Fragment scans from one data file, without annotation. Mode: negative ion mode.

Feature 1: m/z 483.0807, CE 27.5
59.0124 (4), 96.9587 (100), 101.0232 (2), 119.0489 (6), 163.0394 (4), 281.1033 (2), 379.0711 (3), 397.0832 (4)

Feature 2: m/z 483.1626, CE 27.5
59.0123 (3), 81.0331 (18), 83.0488 (78), 92.0491 (41), 118.0284 (16), 127.0390 (4), 145.0490 (3), 160.0388 (4), 162.0188 (5), 175.0504 (24), 187.0504 (28), 201.0303 (6), 205.0612 (4), 219.0407 (29), 233.1026 (20), 249.0515 (100), 483.1561 (4)

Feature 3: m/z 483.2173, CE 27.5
59.0125 (53), 86.0234 (19), 120.0123 (6), 127.0864 (9), 128.0341 (77), 171.0764 (49), 215.0676 (17), 220.1469 (12), 221.1541 (100), 249.0548 (9), 354.1744 (6), 455.8394 (7), 483.2176 (13)

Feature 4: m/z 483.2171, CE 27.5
74.9895 (100), 86.0233 (3), 127.0865 (8), 128.0341 (32), 171.0766 (53), 215.0674 (2), 483.2163 (2)

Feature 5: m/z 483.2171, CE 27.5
59.0124 (2), 61.9870 (13), 84.0439 (4), 86.0232 (10), 120.0110 (12), 127.0495 (3), 127.0863 (12), 128.0340 (100), 153.0656 (5), 171.0766 (42), 215.0665 (4), 231.0446 (8), 249.0550 (68)

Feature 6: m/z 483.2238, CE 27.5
59.0124 (100), 71.0124 (15), 73.0280 (7), 83.0123 (2), 85.0281 (5), 89.0230 (14), 101.0231 (13), 113.0230 (8), 119.0336 (5), 161.0446 (4), 397.2237 (9), 483.2240 (40)

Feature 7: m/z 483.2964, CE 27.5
59.0124 (74), 61.9869 (3), 71.0124 (67), 72.9916 (5), 73.0279 (2), 75.0076 (2), 85.0281 (4), 89.0230 (100), 101.0231 (18), 113.0234 (16), 119.0336 (8), 143.0346 (6), 161.0454 (6), 179.0552 (18), 193.7939 (2), 265.1609 (3), 303.2329 (34), 341.1101 (4)

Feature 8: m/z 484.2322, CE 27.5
59.0123 (83), 70.0285 (23), 73.0281 (30), 78.9576 (21), 99.0072 (29), 101.0231 (26), 112.0393 (19), 140.0345 (99), 191.0973 (24), 215.1651 (100), 354.9659 (22), 473.4430 (33)

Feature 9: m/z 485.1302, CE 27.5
119.0489 (100), 163.0390 (91), 367.1038 (5), 485.1303 (7)

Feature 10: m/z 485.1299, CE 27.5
73.0280 (6), 87.0073 (7), 117.0180 (14), 119.0489 (92), 135.0286 (3), 145.0283 (9), 163.0390 (100), 367.1035 (9), 485.1301 (16)

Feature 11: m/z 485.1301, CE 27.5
119.0489 (99), 163.0391 (100), 307.0826 (3), 367.1036 (9), 485.1294 (4)

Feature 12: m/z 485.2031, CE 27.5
59.0124 (78), 71.0124 (26), 73.0280 (71), 83.0124 (16), 85.0279 (3), 89.0230 (10), 101.0230 (54), 113.0230 (14), 119.0338 (5), 131.0335 (5), 143.0337 (4), 149.0444 (5), 161.0443 (12), 221.0662 (3), 381.1916 (8), 399.2026 (5), 441.2132 (100), 442.2174 (4)

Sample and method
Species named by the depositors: Physcomitrium patens
MS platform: Q Exactive
Project: Reference metabolome of Physcomitrium patens, several tissues, redundant spectra removed
